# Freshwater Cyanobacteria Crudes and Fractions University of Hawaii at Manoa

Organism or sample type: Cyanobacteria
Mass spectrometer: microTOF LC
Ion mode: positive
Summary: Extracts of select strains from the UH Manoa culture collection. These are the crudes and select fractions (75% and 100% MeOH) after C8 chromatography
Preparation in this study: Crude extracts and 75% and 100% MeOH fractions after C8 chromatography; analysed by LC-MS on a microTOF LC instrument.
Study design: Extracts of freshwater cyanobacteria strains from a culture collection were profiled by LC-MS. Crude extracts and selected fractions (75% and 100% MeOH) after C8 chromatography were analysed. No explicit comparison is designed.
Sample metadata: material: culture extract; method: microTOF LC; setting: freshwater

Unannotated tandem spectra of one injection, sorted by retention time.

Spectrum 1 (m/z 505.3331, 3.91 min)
# m/z (Th)	int
245.8798	77
258.1136	70
259.7959	73
279.8772	66
298.8185	68
302.8764	66
305.8570	68
309.1659	87
312.8307	81
314.8409	70
318.8465	79
332.3036	85
335.9041	66
340.8526	70
354.8337	70
365.3333	73
371.8420	87
372.7871	83
388.8428	72
391.4697	79
406.4428	75
408.8124	126
413.8013	77
418.8481	99
420.8118	70
446.8529	102
466.1402	81
505.3299	999

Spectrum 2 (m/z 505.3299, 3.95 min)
# m/z (Th)	int
248.0939	104
290.8887	86
293.8911	130
303.3647	104
312.8243	84
322.8658	84
323.8361	89
332.8733	114
349.8440	84
379.8028	86
380.7849	84
381.8430	84
384.8259	102
389.8569	97
390.7851	109
394.2494	84
400.3867	86
409.8041	183
410.7952	102
410.9017	84
422.1684	117
424.8379	99
431.8371	99
439.8353	89
443.8283	86
459.4890	84
474.4764	84
505.3336	999

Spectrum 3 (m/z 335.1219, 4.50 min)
# m/z (Th)	int
234.8996	160
236.8745	152
237.8650	214
242.9100	132
244.8912	119
245.8729	230
247.8808	160
254.8736	193
258.8953	851
259.8884	173
263.8911	123
264.8758	284
272.8911	160
275.1937	136
276.9049	999
278.9075	251
286.8991	140
290.8991	173
291.8946	119
294.9176	448
295.9147	222
296.9151	173
297.8912	177
300.8937	460
308.3817	136
312.9247	284
313.2029	173
317.9364	152

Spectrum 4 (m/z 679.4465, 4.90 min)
# m/z (Th)	int
204.9758	653
292.8974	691
304.0423	557
326.8412	576
394.2113	519
410.8499	653
428.2808	595
430.7910	615
434.2911	922
439.4342	519
445.3605	557
460.7469	749
463.7484	500
468.7864	576
476.1301	730
483.8393	500
496.8256	519
499.7427	500
538.7529	730
541.0785	999
543.3644	672
557.7290	710
580.4570	615
580.7294	826
603.2221	634
618.0450	749
643.6940	500
677.3870	538

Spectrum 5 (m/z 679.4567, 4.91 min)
# m/z (Th)	int
335.1333	67
349.1765	62
350.7984	60
358.9885	62
361.8689	77
362.8396	60
379.8772	74
401.8676	77
413.8106	70
426.6729	79
427.3447	77
431.7707	67
481.1928	106
504.2561	77
509.5377	86
513.2426	65
527.8153	72
532.1004	77
543.2604	72
548.7570	79
559.7274	82
561.9767	82
567.7947	89
595.3414	101
608.6987	67
622.0610	60
643.2413	72
679.4610	999

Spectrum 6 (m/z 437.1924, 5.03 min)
# m/z (Th)	int
219.1589	57
240.9170	55
248.0135	52
281.8428	51
293.0392	51
303.1204	67
304.8320	57
305.1883	51
313.1916	70
313.3157	60
314.8625	117
319.8716	55
327.8883	63
328.3758	49
332.7864	51
332.8661	52
334.0955	52
342.8444	95
349.2003	52
349.8558	62
360.8570	65
368.8800	62
378.3505	62
379.8648	51
383.8135	51
397.3438	55
400.8331	51
437.1885	999

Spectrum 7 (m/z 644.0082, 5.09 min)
# m/z (Th)	int
307.8334	192
334.8533	280
363.3498	157
382.8525	157
383.0396	157
415.0860	171
416.1777	178
430.8307	157
451.7736	178
453.1703	164
461.8969	192
465.8373	185
466.7459	212
468.8554	164
478.3722	205
482.2561	185
493.7329	164
528.2841	246
534.7064	178
545.0300	178
545.7595	205
547.2944	219
563.3679	178
569.7103	178
585.2587	171
586.2307	178
641.3491	520
644.0048	999

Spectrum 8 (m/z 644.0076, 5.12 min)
# m/z (Th)	int
240.0965	197
297.9375	260
318.9147	220
343.3167	173
408.1280	291
412.8940	189
428.0961	268
429.7993	236
430.3148	228
432.8311	252
440.7448	181
444.8898	197
460.8152	275
469.7530	205
470.9282	260
491.4409	212
501.2402	275
508.7610	197
513.6759	283
515.4979	205
524.8318	260
549.3992	260
550.8047	189
580.7796	181
592.8088	291
641.3369	810
642.3336	771
644.0091	999

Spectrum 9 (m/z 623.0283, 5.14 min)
# m/z (Th)	int
248.9078	100
254.9280	79
287.9534	190
289.9405	88
290.9337	113
331.9585	119
333.9628	77
349.9597	79
351.9697	80
352.9479	84
374.8302	110
393.9730	327
410.8499	90
411.9726	88
413.9709	163
415.9741	137
455.9824	192
457.9767	254
475.9887	216
476.9885	110
477.9768	316
481.7243	75
510.8336	82
540.0016	999
541.0027	237
544.7770	79
558.0150	331
623.0303	930

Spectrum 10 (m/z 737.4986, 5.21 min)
# m/z (Th)	int
390.1589	79
450.3250	95
457.7960	111
461.7737	102
513.2570	118
518.5709	115
519.3406	102
553.2160	98
558.4009	108
564.7305	72
566.6864	69
572.8337	121
598.3315	98
604.7731	72
605.5101	72
606.7286	82
613.3314	92
622.0769	69
637.7399	79
640.3182	95
652.9296	75
660.1819	92
680.7015	98
688.3651	102
692.3399	85
696.2368	92
720.7144	75
737.4987	999

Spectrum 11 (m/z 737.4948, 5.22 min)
# m/z (Th)	int
255.1519	67
314.1851	92
342.0186	67
411.3281	120
426.8177	86
466.7872	73
479.7520	149
480.3122	89
505.0150	117
540.8116	76
546.2361	89
546.7130	95
550.6849	79
553.0361	70
556.7301	92
557.7985	86
565.7307	95
568.2353	79
575.2621	79
603.8015	89
608.7615	73
615.7175	105
631.7332	92
632.6949	70
637.0478	86
642.6916	73
650.6998	98
737.5023	999

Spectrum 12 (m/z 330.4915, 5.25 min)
# m/z (Th)	int
194.9078	143
212.0452	143
212.8721	220
224.8865	220
227.8694	137
228.8906	178
231.8611	220
236.8577	202
240.8675	172
245.8745	214
251.9038	244
254.8705	880
262.8688	220
263.8828	208
269.9162	178
271.8936	149
272.8931	274
276.8883	178
280.9018	232
281.8963	161
290.8931	999
299.8993	214
300.9127	226
303.7089	149
305.2440	220
306.8722	184
310.3101	196
313.1803	256

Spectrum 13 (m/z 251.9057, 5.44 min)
# m/z (Th)	int
157.9151	444
159.8033	277
178.8589	166
186.8930	333
196.9065	388
204.9028	462
216.0405	721
217.0312	352
218.0561	500
232.9398	518
235.9885	999
237.0048	352
239.1195	148

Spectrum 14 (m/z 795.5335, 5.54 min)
# m/z (Th)	int
234.1770	88
313.2705	92
346.2047	84
457.7141	144
460.7331	148
503.8123	100
506.9938	140
543.3049	120
575.2162	88
581.1944	148
581.3942	80
583.3941	80
592.0018	112
595.3724	96
599.3766	96
604.7260	108
624.3047	116
640.2213	140
661.2632	104
668.7264	140
684.7186	84
704.6639	96
724.6617	124
728.7345	132
749.0599	84
791.9359	88
792.9438	92
795.5392	999

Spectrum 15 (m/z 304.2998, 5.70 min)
# m/z (Th)	int
204.8663	182
212.2403	447
213.2443	182
219.9334	68
223.2261	68
227.1002	151
236.8674	197
238.8830	280
240.0767	280
242.8962	227
243.2081	212
248.8185	61
249.8944	257
252.0961	212
255.1315	212
261.9153	272
263.9324	106
269.9105	220
270.9169	310
274.8976	166
278.9074	272
285.1379	144
290.8825	250
295.0944	144
299.0740	159
299.7227	68
304.2995	999

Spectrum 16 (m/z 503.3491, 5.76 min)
# m/z (Th)	int
245.8670	89
273.8734	89
275.8497	97
293.8650	92
315.3387	105
322.7397	105
323.8515	92
330.8176	122
332.8615	92
341.8889	92
349.0096	103
352.2923	81
353.8392	78
360.9720	103
363.3254	95
376.3444	89
376.8021	127
377.6564	92
381.2824	84
392.8455	81
409.1847	97
413.3085	81
419.1421	78
432.4464	97
442.8215	122
449.9814	89
500.7258	105
503.3544	999

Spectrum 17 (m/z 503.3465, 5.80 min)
# m/z (Th)	int
213.9058	589
241.0456	785
243.8746	624
260.9170	535
301.9007	642
325.3446	678
329.8907	767
343.8129	660
353.8375	803
362.8395	571
364.8337	571
365.1428	714
371.8391	624
383.1573	589
390.8013	999
392.8581	624
403.3257	589
409.9716	714
420.4802	642
423.8333	678
429.3368	642
440.1894	642
440.8517	571
442.7812	607
452.0988	607
463.9679	571
479.7255	589
501.3595	838

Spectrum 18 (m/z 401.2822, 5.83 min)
# m/z (Th)	int
214.9232	190
224.8865	303
252.8659	196
254.8732	183
255.8754	177
264.8799	234
266.8819	183
275.8550	202
287.8462	190
288.8962	316
292.8755	171
294.8644	259
295.3463	278
303.8506	196
308.9123	259
311.8054	221
311.8780	202
319.8944	190
320.9106	221
327.0140	240
332.9312	240
340.8642	405
341.8653	247
348.8548	177
351.8498	253
355.8429	202
398.8700	209
401.2779	999

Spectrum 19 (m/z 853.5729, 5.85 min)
# m/z (Th)	int
311.2541	666
381.0584	690
381.2202	738
381.3571	618
508.0853	761
526.8929	904
528.7822	595
530.7924	571
567.4453	999
581.4402	714
600.8445	761
614.7054	785
646.4301	880
656.1477	571
672.3580	642
681.0972	618
692.9940	785
700.6843	880
703.7250	571
713.9761	832
721.0111	714
722.6553	618
729.7673	642
736.8968	880
739.1828	571
754.1281	690
761.6216	571
766.1496	547

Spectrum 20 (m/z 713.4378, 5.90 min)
# m/z (Th)	int
206.0084	199
240.9664	146
313.2704	152
332.1059	159
364.8337	218
389.1898	179
413.8141	185
433.1227	146
470.7897	159
488.0972	265
500.7264	139
512.7082	146
514.7744	152
552.8261	192
553.6658	139
566.2917	212
575.7208	165
588.7279	179
588.9193	165
592.7136	159
611.6746	185
623.2538	159
624.1932	284
629.3160	192
638.0295	159
656.6812	212
657.3021	146
713.4448	999

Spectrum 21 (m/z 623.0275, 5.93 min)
# m/z (Th)	int
204.9758	128
214.1109	90
267.9394	133
274.9365	109
287.9435	93
289.9429	190
290.9297	133
311.9458	131
327.9599	121
331.9528	188
351.9619	148
355.3140	90
392.8202	150
393.9746	174
394.9710	102
413.9700	228
415.9738	140
455.9847	169
475.9876	202
477.9771	231
537.2594	90
539.9997	371
541.0025	155
558.0115	309
559.0090	138
560.4061	109
585.4745	90
623.0234	999

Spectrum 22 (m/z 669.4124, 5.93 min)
# m/z (Th)	int
264.2846	127
269.9315	132
348.2478	160
352.3641	203
360.3666	203
382.8524	151
403.2744	127
446.8011	127
450.7849	174
463.7345	170
469.7529	165
489.1682	160
495.4765	141
499.0303	151
499.6998	207
506.8072	174
511.6983	160
540.0112	146
553.7558	146
585.7368	132
586.4003	132
590.6996	132
592.7155	127
604.1304	141
622.0286	420
622.2834	174
632.8552	212
669.4126	999

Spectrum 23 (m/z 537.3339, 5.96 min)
# m/z (Th)	int
210.9697	30
236.0440	40
244.9010	34
262.9081	31
277.8756	37
304.8876	32
316.9254	32
332.7800	30
358.1675	30
359.8585	38
364.8459	31
377.2105	36
395.3004	35
422.4301	31
440.2362	35
449.7433	41
450.2708	30
461.3216	36
467.1452	35
472.1662	31
479.2230	30
506.7928	42
513.2857	34
525.4598	40
532.4091	37
533.8309	37
535.2517	33
537.3324	999

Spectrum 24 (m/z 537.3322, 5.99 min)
# m/z (Th)	int
101.0194	376
215.0915	90
254.9075	124
289.2105	90
295.0834	165
301.6792	131
313.2817	105
317.0698	105
318.8576	101
336.6754	116
363.8724	98
380.7846	124
393.1866	158
398.0937	176
400.7692	135
408.8494	90
412.9586	98
414.2810	105
420.8201	120
434.9688	113
443.1837	116
449.5271	128
456.8007	101
467.0901	90
468.7724	139
486.8023	105
497.2945	101
537.3305	999

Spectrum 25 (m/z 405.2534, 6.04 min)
# m/z (Th)	int
225.0777	163
231.8901	184
232.9397	163
235.8579	143
243.8646	112
254.8770	133
263.8806	168
293.8582	117
296.8710	133
299.9102	229
302.8762	143
313.1915	138
315.8709	173
316.8201	107
318.8918	224
319.8601	184
331.0379	133
332.8847	122
334.3751	158
340.8759	148
349.8795	189
356.8778	168
358.3606	122
358.8555	168
365.1445	143
366.8699	209
395.7949	138
405.2556	999

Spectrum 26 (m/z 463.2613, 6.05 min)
# m/z (Th)	int
207.0711	100
244.8811	130
274.8447	107
280.8804	83
284.8688	103
290.8498	110
293.8800	103
315.0217	103
332.8555	87
334.9815	100
337.1083	93
338.8311	113
341.2291	133
348.1408	83
349.8318	87
353.8135	107
354.8455	83
359.9553	110
360.3666	90
360.7661	113
371.7948	156
387.8830	97
388.0714	120
394.8443	100
397.1658	80
398.8700	100
461.2829	436
463.2632	999

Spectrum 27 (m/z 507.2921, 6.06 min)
# m/z (Th)	int
231.1045	172
236.9263	202
282.8068	178
304.8765	184
305.8791	244
313.8687	202
320.0426	184
320.8185	178
336.9179	220
363.8258	178
364.3367	178
365.1461	375
374.8224	190
377.7926	202
384.3631	220
390.8391	184
390.9777	190
396.0739	178
397.1658	321
401.1706	214
416.7890	220
419.1697	262
446.8549	321
455.1264	220
460.1175	220
477.4662	226
485.1160	208
507.2920	999

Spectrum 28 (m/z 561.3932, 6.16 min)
# m/z (Th)	int
185.0066	87
231.0754	81
240.9268	84
280.8697	97
296.6859	136
303.3201	113
313.8800	94
366.8333	120
375.8251	97
387.7826	103
409.4464	97
426.0277	91
454.7321	133
466.8421	136
474.5177	126
478.7765	110
481.9480	136
485.8183	87
487.6747	84
496.4277	110
510.2285	97
512.2752	129
512.4340	142
515.2281	87
521.2452	87
530.7923	100
559.2960	181
561.3865	999

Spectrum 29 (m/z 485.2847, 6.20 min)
# m/z (Th)	int
220.0562	75
232.1232	62
233.1246	58
243.1186	64
245.8997	66
265.3324	64
292.8755	72
303.9088	83
306.0352	75
310.8718	72
344.7828	58
371.7948	68
374.8091	89
388.4482	62
388.8629	60
392.8304	58
401.1827	70
408.2180	62
410.8523	125
423.8069	60
428.8613	89
434.8092	68
439.1668	77
441.0123	79
446.8646	64
456.3648	70
483.7430	70
485.2866	999

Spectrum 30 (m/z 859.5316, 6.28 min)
# m/z (Th)	int
313.2817	28
361.1051	30
404.2351	31
424.0695	24
437.2585	39
524.3060	28
557.6177	30
563.7006	27
578.3546	44
599.0488	26
620.9324	27
630.6920	27
638.2871	25
658.6102	35
659.3629	26
676.0482	25
711.9675	22
724.6709	27
732.0076	24
736.6025	29
767.6500	39
768.1093	24
776.6959	24
788.4000	29
794.8929	35
811.4301	25
824.5499	28
859.5354	999

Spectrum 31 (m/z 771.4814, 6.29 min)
# m/z (Th)	int
228.1196	5
230.1170	8
291.1761	6
293.9019	6
315.1801	8
334.8415	6
391.1920	7
412.1817	6
419.2289	6
503.2830	5
507.2722	9
513.0113	6
517.7146	8
523.2702	5
550.2959	6
552.2958	6
609.5165	6
637.3211	6
655.7177	6
685.3706	22
686.3704	9
712.2737	6
724.1983	6
725.3082	6
733.6642	5
749.9498	6
769.4505	6
771.4814	999

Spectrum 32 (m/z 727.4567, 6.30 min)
# m/z (Th)	int
199.0924	8
244.1235	8
253.1904	7
259.1127	6
287.1464	17
381.0459	7
437.4185	7
441.8025	6
463.2305	6
474.0179	6
479.2229	8
531.0567	6
551.3582	6
556.7750	7
562.0975	6
565.4728	8
570.7452	6
641.3491	29
642.3463	14
648.2141	6
655.3826	11
673.8132	7
683.6450	10
705.7725	8
711.9308	11
725.0383	9
725.3997	6
727.4568	999

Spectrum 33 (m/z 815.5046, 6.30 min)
# m/z (Th)	int
197.1212	19
214.1109	19
257.0800	14
301.1590	14
345.1972	17
363.2525	14
369.1200	13
370.4194	17
393.2119	17
418.4695	21
460.8288	14
523.2848	16
552.2117	21
556.8653	16
575.7667	18
585.7521	17
599.8916	16
607.8809	16
629.7158	21
633.2240	15
649.1557	14
674.0781	25
765.4262	21
773.3300	16
788.7402	16
789.9043	13
812.5360	17
815.5079	999

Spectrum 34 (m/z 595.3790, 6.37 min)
# m/z (Th)	int
243.1272	5
313.8461	5
331.1733	14
375.1990	6
469.2337	5
509.2671	30
510.2649	11
511.2766	6
523.2850	13
595.3784	999

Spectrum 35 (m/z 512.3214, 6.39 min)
# m/z (Th)	int
233.8942	84
280.1650	106
286.0536	94
292.8973	91
315.2594	84
326.3572	84
333.0940	91
342.8088	122
346.1928	97
358.3485	100
368.1531	106
368.8261	91
383.1892	122
391.3181	122
393.2245	94
395.4652	103
395.8076	125
416.1905	106
442.7811	112
448.4869	87
472.3401	94
481.1227	103
508.3265	397
509.1922	94
509.3324	821
509.8226	100
510.3455	147
512.3216	999

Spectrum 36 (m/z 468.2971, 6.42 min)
# m/z (Th)	int
231.1045	24
241.0258	30
256.8858	25
259.0770	24
266.8506	30
282.8603	27
291.9053	32
294.8206	32
316.8667	25
318.8719	31
320.0084	25
329.8559	36
331.8039	25
338.8897	35
343.8246	28
362.8152	38
374.8741	26
382.8399	27
385.2259	25
392.8454	31
399.2265	26
416.0345	31
437.8586	31
464.3023	38
465.3028	268
465.7709	27
466.2772	48
468.2960	999

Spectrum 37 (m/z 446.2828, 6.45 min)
# m/z (Th)	int
224.8768	59
251.1253	56
254.9279	61
255.8447	73
279.8663	48
296.0916	59
300.8715	53
306.8609	81
307.9004	74
341.2364	43
344.8327	64
350.8699	66
369.7939	63
375.7880	61
375.9981	46
380.3493	58
381.2076	46
386.8291	46
397.2420	43
400.2206	40
417.0883	54
422.1550	43
424.7655	45
443.2812	183
443.7787	59
444.2877	46
444.4298	45
446.2816	999

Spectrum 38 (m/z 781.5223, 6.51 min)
# m/z (Th)	int
335.9155	17
351.2043	22
394.8569	21
400.1951	25
431.3467	21
487.8014	23
491.8082	21
504.8286	23
518.2224	18
525.1237	19
537.6140	23
543.7506	19
552.3165	23
589.2441	19
591.7690	23
608.1323	31
622.7764	19
633.7053	25
647.2406	27
653.2551	21
653.7114	27
661.0992	19
673.0192	21
680.6979	19
699.4023	24
703.1331	31
706.7043	23
781.5207	999

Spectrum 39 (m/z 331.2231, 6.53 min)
# m/z (Th)	int
226.8675	280
232.8813	280
233.8942	293
237.2011	210
240.2690	999
241.2683	203
241.8777	280
245.8896	265
246.8903	175
255.8799	321
264.0774	272
264.8753	217
269.9250	189
273.9321	230
277.0959	203
279.8450	272
284.9549	161
289.1888	182
290.8933	245
292.0469	189
295.1271	203
300.9046	265
301.8856	272
310.2202	272
315.1801	189
326.1269	189
326.9909	189
331.2208	489

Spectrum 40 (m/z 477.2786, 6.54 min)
# m/z (Th)	int
183.0263	67
197.1570	62
214.9232	70
245.0407	85
263.1148	85
265.8830	72
282.3352	85
290.9477	80
300.8493	149
304.3313	87
306.8498	77
331.0611	75
335.2149	72
336.3480	65
359.8492	75
359.9794	65
366.8699	75
375.1580	77
375.2474	119
388.3225	70
408.8236	89
420.0048	87
422.3384	89
423.2559	77
432.8257	119
433.2421	67
475.3018	87
477.2802	999

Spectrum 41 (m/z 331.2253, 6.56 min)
# m/z (Th)	int
212.9186	425
214.9138	250
215.8869	200
224.9342	187
235.8873	362
236.8772	425
237.0636	400
238.0265	275
240.2659	999
241.2634	225
242.9024	500
246.8648	412
250.2673	187
254.8973	262
256.8654	212
262.9184	337
263.8806	425
264.8756	475
268.9060	649
269.9314	287
278.0988	250
282.9247	237
284.9441	337
290.8892	337
294.9081	375
299.9074	537
308.8967	400
311.1865	400

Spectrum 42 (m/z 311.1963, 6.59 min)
# m/z (Th)	int
189.0518	153
205.8803	134
207.0528	140
212.9093	108
222.9024	197
228.9291	127
230.8719	172
233.0662	216
236.8870	102
241.8777	191
244.8811	159
246.9296	172
247.8829	172
254.8770	146
263.1976	159
263.8806	134
264.9586	127
265.0832	140
267.2256	64
268.2687	134
272.8825	197
277.0898	115
278.9180	70
279.0138	146
280.7415	235
291.1869	134
299.1820	95
311.1965	999

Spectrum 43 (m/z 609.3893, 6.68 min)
# m/z (Th)	int
265.8934	47
273.0194	40
281.0299	53
328.7454	40
339.1479	40
347.1661	57
348.1883	63
387.2053	55
391.9236	57
398.2209	52
413.8270	53
419.8268	50
424.0169	49
429.7859	49
432.8176	39
438.2321	45
452.7766	62
457.3185	49
467.4759	49
490.2966	53
506.7641	40
514.8099	42
516.8157	44
523.7452	60
533.0859	70
606.4190	50
607.1266	44
609.3924	999

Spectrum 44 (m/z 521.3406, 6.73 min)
# m/z (Th)	int
229.1317	35
272.8825	35
289.9047	31
291.2195	37
295.0943	36
297.3325	37
307.0843	37
322.9000	36
336.2194	39
339.1949	34
339.9467	35
343.8246	36
373.7887	37
381.1863	35
387.8579	35
410.8885	31
421.1994	50
427.0809	67
429.7859	36
433.7995	64
438.3122	41
449.1081	46
473.7484	39
494.1718	31
517.2215	31
517.3604	105
518.3712	54
521.3411	999

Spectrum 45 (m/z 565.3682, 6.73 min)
# m/z (Th)	int
188.1763	75
259.1488	62
260.1144	86
264.3157	81
275.0350	65
309.1880	73
322.8418	70
332.8963	81
341.2408	70
366.2962	86
370.8734	73
372.1021	68
377.1980	75
379.1692	122
381.3445	122
395.2750	65
401.7907	91
416.7239	65
425.7909	75
446.2352	83
461.2667	78
465.7408	62
465.9885	109
479.1112	73
482.7320	78
531.3652	62
562.3748	187
565.3636	999

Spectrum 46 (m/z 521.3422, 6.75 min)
# m/z (Th)	int
200.1129	34
247.8729	36
293.1264	34
322.2359	49
331.0031	34
351.0012	34
367.8718	44
368.8873	34
372.7910	59
379.3305	46
380.8219	40
386.8416	36
397.1657	36
404.1838	51
408.8107	50
413.2598	34
426.8438	34
451.1097	44
457.8094	39
466.0435	36
478.4718	46
483.8251	39
503.4485	37
508.8326	57
516.1058	44
518.3615	90
519.3694	51
521.3421	999

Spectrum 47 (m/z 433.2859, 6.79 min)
# m/z (Th)	int
173.9229	94
225.0872	54
228.8519	59
232.8619	63
244.9210	125
248.9278	66
274.8447	73
278.9286	78
296.8600	106
313.1983	73
313.6880	73
314.8515	54
316.3469	63
316.8315	54
331.2583	61
332.3033	63
345.0669	78
350.1537	56
350.8579	73
354.3772	54
354.8334	61
366.7844	61
402.1669	87
407.2654	56
424.4896	75
430.3261	56
431.2507	56
433.2879	999

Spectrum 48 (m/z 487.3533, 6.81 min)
# m/z (Th)	int
195.0591	79
255.0602	63
265.1454	71
265.8830	97
266.8818	63
278.8966	76
283.8905	84
292.8972	66
306.8498	79
312.9207	76
322.8083	68
325.2295	66
330.1685	63
332.8497	76
346.2639	63
349.8198	66
351.7421	92
355.2778	84
361.7596	74
374.8247	71
401.1648	68
419.1771	76
422.3514	103
423.8158	89
449.4459	100
455.2487	71
485.2913	137
487.3504	999

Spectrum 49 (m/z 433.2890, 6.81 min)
# m/z (Th)	int
219.0266	138
223.9982	120
232.9299	106
260.9026	170
267.9555	110
272.8930	138
279.1522	152
286.0643	152
293.1373	166
305.8233	92
308.8967	97
319.1536	101
320.8642	106
328.8494	129
332.8776	92
333.1754	92
342.8324	92
351.8257	106
363.8237	166
368.0919	161
368.8676	253
376.0228	92
395.2750	115
399.2137	92
424.8311	184
430.3279	129
430.4280	129
433.2868	999

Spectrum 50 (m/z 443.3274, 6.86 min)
# m/z (Th)	int
155.9266	107
216.8902	88
224.9055	84
234.8603	132
248.8071	51
259.0872	66
276.1673	121
277.1959	162
278.8647	70
284.8472	81
286.1182	99
295.1819	66
332.8497	77
339.2184	173
341.8416	140
346.3351	88
346.8454	99
349.2239	107
353.2261	88
368.8873	73
380.1753	77
384.2256	99
390.4358	62
399.1373	73
401.1265	70
421.3433	95
440.2361	88
443.3319	999

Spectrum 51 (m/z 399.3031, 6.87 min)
# m/z (Th)	int
234.9385	120
246.9904	59
259.0154	104
281.8855	117
292.1559	81
295.1161	75
295.8560	81
301.6902	59
308.8974	107
311.1415	65
318.8690	78
323.8744	59
326.0117	65
331.0611	65
335.8454	62
337.1560	78
338.9014	65
340.0877	75
344.8656	78
353.8494	117
357.1818	94
364.1520	85
366.8576	94
375.9486	78
378.8092	85
379.3553	104
396.0739	68
399.3033	999
